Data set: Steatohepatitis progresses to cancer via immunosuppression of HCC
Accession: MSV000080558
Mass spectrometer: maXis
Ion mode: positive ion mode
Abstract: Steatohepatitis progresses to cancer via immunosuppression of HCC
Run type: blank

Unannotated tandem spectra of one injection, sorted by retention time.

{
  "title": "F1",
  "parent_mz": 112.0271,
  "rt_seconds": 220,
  "x": [74.9744, 84.0130, 88.0025, 93.0175, 97.0100, 100.0143, 106.0173, 109.0272, 112.0271],
  "rel_int": [8, 14, 23, 16, 10, 9, 7, 8, 100]
}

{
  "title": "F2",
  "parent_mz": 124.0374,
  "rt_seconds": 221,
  "x": [92.9660, 99.0004, 99.0209, 113.9596, 115.9677, 124.0371],
  "rel_int": [2, 3, 4, 5, 5, 100]
}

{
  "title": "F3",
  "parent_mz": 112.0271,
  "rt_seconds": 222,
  "x": [75.0095, 79.1146, 80.0279, 84.0176, 84.0428, 93.0203, 97.0116, 97.9900, 99.0195, 112.0272],
  "rel_int": [5, 4, 3, 9, 8, 8, 9, 5, 27, 100]
}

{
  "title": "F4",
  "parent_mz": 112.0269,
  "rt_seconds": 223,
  "x": [75.0094, 78.9976, 79.0173, 79.9962, 83.0623, 84.0159, 89.0068, 93.0189, 97.0303, 97.9989, 98.0202, 98.9464, 98.9721, 99.0202, 100.0119, 100.0280, 101.0101, 102.0253, 106.0127, 107.0113, 109.0142, 110.0335, 112.0260],
  "rel_int": [9, 15, 15, 11, 14, 13, 17, 56, 15, 13, 14, 6, 15, 57, 9, 13, 16, 12, 13, 15, 10, 13, 100]
}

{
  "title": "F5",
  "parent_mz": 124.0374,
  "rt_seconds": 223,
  "x": [88.1025, 119.0162, 124.0371],
  "rel_int": [5, 4, 100]
}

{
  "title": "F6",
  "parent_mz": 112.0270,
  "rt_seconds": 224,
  "x": [80.0060, 84.0172, 84.0675, 88.0018, 88.0212, 92.9880, 93.0172, 97.0281, 99.0004, 99.0189, 100.9420, 100.9901, 109.0153, 112.0279],
  "rel_int": [3, 10, 3, 5, 6, 7, 31, 10, 8, 6, 4, 5, 9, 100]
}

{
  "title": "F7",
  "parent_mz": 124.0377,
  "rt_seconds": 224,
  "x": [90.9450, 124.0367],
  "rel_int": [3, 100]
}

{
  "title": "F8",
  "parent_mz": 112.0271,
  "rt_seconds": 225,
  "x": [81.0113, 89.0018, 93.0200, 103.0212, 112.0274],
  "rel_int": [11, 9, 11, 17, 100]
}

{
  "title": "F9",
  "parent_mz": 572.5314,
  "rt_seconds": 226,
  "x": [86.0962, 112.9215, 132.0093, 143.1131, 176.9976, 185.9495, 223.1513, 296.9869, 339.2151, 347.8457, 406.9752, 411.9998, 416.1587, 458.0539, 463.1590, 466.7831, 479.0735, 499.7464, 510.0740, 512.9790, 523.2839, 526.5048, 526.9519, 527.0104, 527.5005, 531.5123, 534.9862, 540.4901],
  "rel_int": [9, 9, 9, 19, 8, 8, 9, 8, 21, 10, 10, 10, 9, 9, 10, 9, 8, 11, 9, 9, 14, 100, 8, 21, 13, 15, 12, 16]
}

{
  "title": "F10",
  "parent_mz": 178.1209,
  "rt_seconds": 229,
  "x": [91.0536, 99.0780, 117.0685, 131.0006, 133.0298, 140.9967, 147.0257, 147.0475, 149.0126, 150.0125, 178.1197],
  "rel_int": [6, 9, 6, 23, 6, 6, 6, 8, 12, 6, 100]
}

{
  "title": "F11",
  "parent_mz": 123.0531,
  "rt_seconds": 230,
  "x": [79.0185, 100.0233, 110.0018, 113.9660, 114.9919, 123.0535],
  "rel_int": [8, 7, 5, 10, 5, 100]
}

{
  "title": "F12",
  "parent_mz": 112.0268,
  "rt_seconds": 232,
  "x": [82.9763, 90.0163, 91.0147, 93.0194, 97.0093, 97.0536, 99.0165, 100.0134, 100.0253, 102.0250, 112.0266],
  "rel_int": [3, 7, 7, 5, 13, 9, 17, 5, 5, 6, 100]
}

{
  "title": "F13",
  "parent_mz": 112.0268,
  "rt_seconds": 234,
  "x": [79.0194, 79.9995, 84.0136, 87.0003, 90.0152, 93.0192, 97.0089, 97.9542, 98.0042, 99.0208, 106.0104, 109.0281, 112.0261],
  "rel_int": [3, 10, 11, 7, 15, 48, 14, 4, 3, 35, 6, 9, 100]
}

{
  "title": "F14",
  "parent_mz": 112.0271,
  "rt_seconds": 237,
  "x": [75.0100, 81.0125, 84.0153, 88.0061, 93.0188, 97.0113, 99.0198, 100.0125, 100.0301, 109.0192, 112.0269],
  "rel_int": [19, 13, 11, 10, 48, 6, 19, 8, 15, 8, 100]
}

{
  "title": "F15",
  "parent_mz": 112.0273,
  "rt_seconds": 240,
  "x": [83.0452, 84.0188, 88.9949, 90.0143, 93.0214, 99.0043, 99.0219, 103.0226, 109.0173, 112.0273],
  "rel_int": [6, 7, 4, 14, 16, 3, 15, 7, 12, 100]
}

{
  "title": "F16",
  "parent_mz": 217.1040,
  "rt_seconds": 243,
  "x": [80.9513, 110.0704, 111.9821, 121.0307, 131.0022, 132.9728, 133.9256, 146.0956, 149.0163, 155.9729, 167.0198, 169.1210, 177.0049, 183.0982, 184.1220, 191.9965, 193.1337, 193.9845, 195.0131, 210.9831],
  "rel_int": [52, 82, 32, 40, 100, 50, 30, 54, 56, 34, 68, 34, 52, 38, 22, 38, 54, 44, 70, 50]
}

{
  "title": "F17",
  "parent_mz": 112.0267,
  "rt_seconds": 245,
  "x": [75.0112, 84.0131, 88.0026, 89.0113, 90.0140, 93.0191, 94.8742, 96.0082, 96.9999, 97.0332, 98.0178, 99.0170, 100.0127, 103.0234, 109.0511, 112.0267],
  "rel_int": [14, 30, 18, 9, 7, 46, 7, 7, 6, 18, 8, 29, 12, 11, 10, 100]
}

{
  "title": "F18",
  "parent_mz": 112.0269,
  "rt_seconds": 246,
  "x": [84.0139, 84.0568, 93.0193, 99.0198, 103.0218, 109.0143, 112.0280],
  "rel_int": [8, 4, 11, 16, 5, 3, 100]
}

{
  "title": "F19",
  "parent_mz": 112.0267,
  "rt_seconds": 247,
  "x": [79.9971, 81.0101, 84.0149, 88.0201, 90.0134, 97.0088, 99.0160, 100.9510, 102.0270, 106.0256, 109.0156, 112.0275],
  "rel_int": [7, 6, 3, 7, 23, 7, 3, 5, 10, 7, 7, 100]
}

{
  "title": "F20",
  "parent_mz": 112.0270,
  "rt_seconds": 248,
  "x": [85.0168, 89.0030, 90.0119, 93.0173, 97.0128, 98.9742, 99.0200, 100.9755, 103.0245, 106.0132, 107.0275, 108.0242, 112.0271],
  "rel_int": [7, 9, 8, 6, 6, 5, 6, 5, 10, 3, 12, 8, 100]
}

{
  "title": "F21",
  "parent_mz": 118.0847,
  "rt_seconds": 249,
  "x": [98.0163, 98.9832, 115.0176, 118.0849],
  "rel_int": [8, 8, 4, 100]
}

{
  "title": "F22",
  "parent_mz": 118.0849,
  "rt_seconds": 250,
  "x": [90.9011, 118.0846],
  "rel_int": [5, 100]
}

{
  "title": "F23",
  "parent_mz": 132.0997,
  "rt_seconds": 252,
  "x": [86.0964, 100.9412, 108.9079, 112.0271, 114.9596, 121.0319, 121.9648, 130.0488, 132.1004],
  "rel_int": [76, 6, 3, 14, 6, 7, 6, 9, 100]
}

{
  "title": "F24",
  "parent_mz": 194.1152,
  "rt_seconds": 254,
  "x": [84.9614, 99.9787, 130.0151, 130.9910, 131.0842, 133.0877, 135.0430, 141.0160, 146.0475, 146.9739, 147.0200, 148.9870, 159.0095, 163.0077, 164.9810, 165.0064, 167.0258, 175.0996, 183.0187, 192.1261, 194.1142],
  "rel_int": [12, 6, 9, 7, 7, 6, 24, 10, 7, 10, 10, 6, 6, 11, 6, 10, 13, 8, 12, 14, 100]
}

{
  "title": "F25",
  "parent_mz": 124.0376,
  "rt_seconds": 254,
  "x": [84.9568, 89.9232, 95.0840, 99.9456, 124.0374],
  "rel_int": [4, 6, 3, 3, 100]
}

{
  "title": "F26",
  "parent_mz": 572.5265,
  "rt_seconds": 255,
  "x": [95.0045, 159.0917, 223.0540, 236.9440, 265.0658, 299.9259, 305.9784, 311.9208, 339.2136, 358.2199, 364.9402, 381.1625, 385.7832, 386.7404, 389.9618, 397.9415, 418.1037, 421.4782, 435.2268, 481.9558, 523.6797, 526.5099, 526.7094, 527.0042, 527.0480, 528.5103, 535.5007, 535.5366],
  "rel_int": [11, 11, 14, 12, 11, 12, 11, 9, 10, 13, 9, 13, 9, 9, 12, 12, 10, 12, 11, 10, 12, 100, 11, 25, 15, 11, 11, 19]
}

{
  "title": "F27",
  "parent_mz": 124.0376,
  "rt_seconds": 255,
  "x": [78.0335, 91.0303, 99.9236, 102.9561, 105.0233, 111.9970, 124.0377],
  "rel_int": [3, 4, 2, 2, 3, 3, 100]
}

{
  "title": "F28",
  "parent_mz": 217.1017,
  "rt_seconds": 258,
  "x": [119.0007, 121.0994, 134.9402, 147.0302, 167.0223, 171.0693, 173.9825, 174.9487, 175.9826, 177.0025, 183.0454, 193.1307, 196.9495, 199.1853, 202.1366, 206.1375, 209.0882, 211.8412, 217.1029],
  "rel_int": [7, 6, 7, 15, 18, 20, 10, 8, 8, 33, 8, 9, 7, 5, 20, 10, 8, 4, 100]
}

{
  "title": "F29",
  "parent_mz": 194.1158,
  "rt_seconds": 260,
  "x": [102.9465, 130.9947, 135.0436, 136.0455, 144.0570, 147.9946, 148.9890, 149.0116, 150.9363, 150.9677, 151.0823, 153.0846, 164.9840, 168.9433, 170.9418, 170.9519, 175.1085, 182.1148, 189.9828, 194.1149],
  "rel_int": [6, 9, 22, 11, 4, 6, 5, 6, 5, 7, 5, 5, 5, 4, 4, 6, 4, 6, 4, 100]
}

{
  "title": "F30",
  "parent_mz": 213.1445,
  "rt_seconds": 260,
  "x": [126.9853, 131.9276, 137.0583, 138.0701, 168.9819, 171.9899, 190.9637, 207.0499, 209.1563, 209.9791],
  "rel_int": [55, 61, 68, 100, 63, 45, 58, 66, 39, 61]
}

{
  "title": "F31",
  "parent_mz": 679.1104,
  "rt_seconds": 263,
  "x": [86.0962, 120.0788, 136.0745, 147.1062, 191.1180, 202.0780, 216.1072, 217.0562, 221.1010, 233.0896, 278.1171, 312.3227, 388.2506, 393.1358, 406.2166, 431.2330, 456.2655, 457.2430, 509.3304, 573.8096, 577.2635, 578.9914, 600.3236, 600.6552, 601.3096, 638.0668, 672.6325, 679.1141],
  "rel_int": [57, 28, 100, 19, 23, 19, 15, 20, 19, 36, 26, 15, 20, 15, 15, 15, 15, 37, 15, 31, 20, 18, 20, 57, 15, 17, 16, 37]
}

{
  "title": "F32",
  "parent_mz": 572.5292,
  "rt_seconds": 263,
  "x": [130.9967, 149.0088, 159.0095, 179.0129, 198.0355, 200.1291, 218.0675, 229.9242, 278.9507, 293.1636, 303.0836, 316.9648, 317.9334, 324.8089, 337.2049, 343.1928, 363.2431, 390.2770, 413.2610, 442.0413, 470.5617, 512.2155, 526.5060, 526.8894, 527.0172, 536.2010, 544.5620, 545.9484],
  "rel_int": [16, 10, 10, 9, 13, 15, 10, 9, 11, 15, 15, 9, 12, 9, 9, 9, 12, 10, 10, 13, 17, 13, 100, 12, 17, 9, 13, 12]
}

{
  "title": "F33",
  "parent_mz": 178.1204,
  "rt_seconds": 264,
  "x": [119.0498, 130.9995, 135.0029, 138.0159, 140.9965, 149.0095, 155.9794, 167.0196, 178.1208],
  "rel_int": [6, 22, 7, 8, 14, 22, 11, 4, 100]
}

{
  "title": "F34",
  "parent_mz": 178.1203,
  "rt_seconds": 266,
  "x": [98.9854, 112.0267, 114.9727, 118.0844, 118.9994, 119.0493, 132.9437, 141.0120, 143.0031, 149.0111, 153.9544, 159.0043, 163.0538, 167.0188, 168.0043, 168.0696, 178.1209],
  "rel_int": [5, 7, 3, 5, 5, 6, 7, 5, 6, 13, 6, 5, 5, 5, 5, 5, 100]
}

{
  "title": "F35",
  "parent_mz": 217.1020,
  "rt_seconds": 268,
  "x": [121.0999, 130.9979, 144.9715, 146.9691, 151.9662, 173.9705, 174.0463, 174.9484, 174.9809, 177.0002, 192.9648, 193.1335, 193.2115, 195.0138, 198.9891, 202.9989, 205.1519, 213.1430, 217.1007],
  "rel_int": [10, 8, 9, 7, 7, 4, 10, 7, 8, 15, 6, 14, 9, 10, 12, 7, 9, 8, 100]
}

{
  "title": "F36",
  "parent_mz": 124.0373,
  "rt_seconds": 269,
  "x": [80.0519, 113.9634, 116.9719, 119.9667, 124.0368],
  "rel_int": [4, 5, 3, 3, 100]
}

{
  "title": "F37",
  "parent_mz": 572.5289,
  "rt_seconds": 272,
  "x": [128.9857, 130.9986, 149.0063, 170.0458, 247.1075, 247.9854, 249.1024, 258.0057, 268.9112, 270.9355, 302.7637, 317.0356, 319.1946, 321.0085, 397.2694, 409.2595, 413.9630, 457.0092, 498.5074, 499.8440, 526.5054, 527.0084, 533.0125, 536.9870, 542.6846, 543.4938, 543.9966, 548.9590],
  "rel_int": [7, 7, 13, 10, 9, 7, 7, 7, 6, 7, 7, 11, 8, 9, 7, 14, 8, 8, 8, 7, 100, 25, 9, 8, 9, 9, 8, 7]
}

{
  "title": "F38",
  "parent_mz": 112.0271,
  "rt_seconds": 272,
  "x": [84.0154, 88.0028, 88.0199, 89.0032, 90.0162, 93.0184, 99.0164, 101.0125, 107.0232, 109.0151, 112.0269],
  "rel_int": [11, 15, 31, 12, 11, 13, 20, 8, 29, 11, 100]
}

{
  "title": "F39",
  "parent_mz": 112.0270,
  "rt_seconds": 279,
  "x": [88.0251, 90.0145, 91.0291, 93.0202, 93.0492, 97.0060, 97.0284, 98.9773, 99.0183, 100.0300, 103.0219, 106.0272, 106.9967, 109.0182, 110.0173, 112.0257],
  "rel_int": [4, 14, 4, 18, 4, 3, 6, 4, 6, 6, 5, 6, 4, 5, 4, 100]
}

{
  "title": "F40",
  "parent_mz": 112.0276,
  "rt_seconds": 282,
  "x": [84.0173, 88.0149, 88.9995, 90.0163, 90.0846, 93.0029, 93.0194, 93.0709, 97.0074, 99.0187, 101.1233, 112.0279],
  "rel_int": [13, 21, 13, 25, 5, 10, 16, 7, 17, 14, 15, 100]
}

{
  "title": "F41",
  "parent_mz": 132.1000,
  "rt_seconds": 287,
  "x": [86.0963, 86.9760, 88.0110, 90.9047, 116.0691, 132.1003],
  "rel_int": [100, 5, 5, 4, 5, 67]
}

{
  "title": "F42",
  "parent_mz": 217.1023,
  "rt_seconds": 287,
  "x": [126.0533, 134.9609, 149.0128, 149.1449, 173.9810, 176.9467, 176.9832, 177.0074, 183.0202, 185.1237, 194.0001, 194.0818, 194.9869, 195.0186, 195.9972, 199.1697, 202.1295, 211.1254, 217.1035],
  "rel_int": [11, 22, 11, 10, 7, 11, 6, 16, 13, 11, 12, 11, 9, 23, 15, 9, 17, 9, 100]
}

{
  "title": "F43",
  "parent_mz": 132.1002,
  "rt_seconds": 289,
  "x": [86.0962, 88.0142, 104.0066, 109.0293, 112.0249, 120.0238, 126.9977, 132.1005],
  "rel_int": [98, 18, 6, 12, 25, 8, 9, 100]
}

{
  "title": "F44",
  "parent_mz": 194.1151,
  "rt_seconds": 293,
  "x": [82.0264, 110.9790, 116.9592, 120.0761, 133.0823, 135.0390, 141.9316, 147.9769, 149.9677, 155.9741, 164.9806, 170.9412, 180.1213, 185.0174, 191.1093, 192.1276, 194.1145],
  "rel_int": [10, 11, 9, 11, 8, 44, 12, 12, 11, 13, 4, 11, 12, 9, 13, 6, 100]
}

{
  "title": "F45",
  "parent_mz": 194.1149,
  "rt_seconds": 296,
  "x": [103.0050, 120.9954, 131.0003, 135.0445, 137.9649, 139.1545, 149.0129, 165.1299, 167.0236, 167.9961, 170.9415, 176.0842, 182.0903, 194.1171],
  "rel_int": [8, 11, 8, 26, 5, 15, 17, 6, 9, 11, 4, 10, 12, 100]
}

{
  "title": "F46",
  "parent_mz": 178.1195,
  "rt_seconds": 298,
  "x": [107.0068, 119.0445, 123.1144, 126.0588, 130.9989, 147.0811, 148.9906, 149.0113, 159.0027, 167.0207, 169.0572, 178.1203],
  "rel_int": [4, 5, 3, 4, 21, 5, 5, 9, 5, 16, 7, 100]
}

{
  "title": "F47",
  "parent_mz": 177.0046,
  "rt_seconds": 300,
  "x": [87.0437, 98.9912, 116.9857, 117.0892, 119.0460, 131.0080, 134.9248, 135.0044, 137.0184, 142.0353, 146.9611, 148.0572, 148.9080, 148.9970, 149.0868, 154.0557, 166.0479, 167.0071, 177.0086],
  "rel_int": [67, 38, 27, 48, 33, 75, 33, 43, 35, 52, 30, 25, 29, 22, 30, 76, 83, 32, 100]
}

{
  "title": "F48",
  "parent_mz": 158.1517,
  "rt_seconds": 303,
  "x": [97.9682, 98.9746, 102.0921, 112.0274, 114.9693, 115.9613, 116.9875, 131.9522, 151.0680, 158.1516],
  "rel_int": [3, 6, 5, 4, 10, 10, 8, 4, 5, 100]
}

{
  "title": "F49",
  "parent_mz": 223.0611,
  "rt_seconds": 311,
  "x": [157.0703, 162.9802, 165.0195, 175.9740, 181.0555, 182.9507, 183.0214, 190.0303, 197.0090, 197.1293, 200.9710, 205.1973, 207.0282, 208.0276, 209.0226, 210.0700, 223.0628],
  "rel_int": [14, 23, 11, 30, 13, 33, 6, 14, 11, 14, 17, 17, 62, 12, 16, 22, 100]
}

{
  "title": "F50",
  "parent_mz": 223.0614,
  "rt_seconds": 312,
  "x": [81.0674, 97.9686, 98.9755, 107.9635, 112.0311, 120.9942, 132.9036, 134.9285, 143.9554, 159.9685, 163.0466, 175.9787, 176.0171, 178.1229, 182.9492, 188.1231, 190.9949, 195.1250, 197.1466, 198.9812, 199.9938, 203.8629, 207.0318, 207.0799, 208.0261, 209.0032, 213.0046, 223.0609],
  "rel_int": [8, 9, 10, 6, 14, 10, 7, 11, 6, 6, 7, 13, 6, 9, 5, 10, 5, 8, 9, 9, 6, 5, 12, 5, 10, 25, 7, 100]
}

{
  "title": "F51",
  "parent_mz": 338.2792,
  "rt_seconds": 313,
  "x": [79.0200, 80.0238, 83.0875, 135.0032, 140.0715, 152.1184, 154.1313, 160.0434, 171.1095, 171.9961, 188.9628, 210.0092, 212.9784, 226.1525, 227.1548, 263.0439, 266.8451, 290.1600, 293.2800, 311.2075, 329.1954, 336.0685, 336.1266, 338.2787],
  "rel_int": [2, 2, 2, 2, 4, 2, 6, 2, 3, 3, 2, 2, 3, 19, 4, 2, 3, 2, 3, 3, 2, 2, 3, 100]
}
